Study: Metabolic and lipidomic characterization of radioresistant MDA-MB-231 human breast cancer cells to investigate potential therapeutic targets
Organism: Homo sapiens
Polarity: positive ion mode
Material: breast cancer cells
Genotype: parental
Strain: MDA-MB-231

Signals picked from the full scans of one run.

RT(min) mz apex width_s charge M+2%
0.91 730.5 1.9e4 3 - -
0.91 614.3 1.7e4 2 - -
0.91 791.1 1.7e4 5 - -
0.91 776.6 1.7e4 11 - -
0.91 686.9 1.7e4 8 - -
0.91 601.0 1.6e4 1 - -
0.91 704.5 2.4e4 9 - -
0.91 721.4 2.4e4 11 - -
0.91 823.3 2.0e4 1 - -
0.91 564.7 1.9e4 4 - -
0.91 812.9 1.7e4 3 - -
0.91 610.6 2.7e4 5 - -
0.91 1036.2 2.6e4 4 - -
0.91 706.5 2.6e4 11 - -
0.91 832.2 2.2e4 5 - -
0.91 772.8 2.1e4 4 1 -
0.91 1128.8 1.7e4 2 - -
0.91 842.5 1.7e4 4 - -
0.91 585.1 2.6e4 11 - -
0.91 797.6 2.3e4 6 - -
0.91 895.1 2.0e4 2 - -
0.91 896.5 1.8e4 1 - -
0.91 611.0 3.5e4 4 - -
0.91 820.9 2.5e4 8 - -
0.91 735.6 1.9e4 3 - -
0.91 676.1 1.8e4 4 - -
0.92 594.7 3.5e4 1 - -
0.92 808.6 3.0e4 5 - -
0.92 610.2 2.5e4 3 - -
0.92 798.9 2.1e4 17 - -
0.92 677.1 1.8e4 6 - -
0.92 895.8 2.8e4 6 - -
0.92 814.1 2.0e4 14 - -
0.92 1039.3 1.7e4 7 1 -
0.92 535.1 1.7e4 3 - -
0.92 762.5 3.5e4 8 - -
0.92 721.2 2.2e4 1 - -
0.92 841.8 1.7e4 1 1 -
0.92 508.6 3.0e4 2 - -
0.92 814.6 2.1e4 10 - -
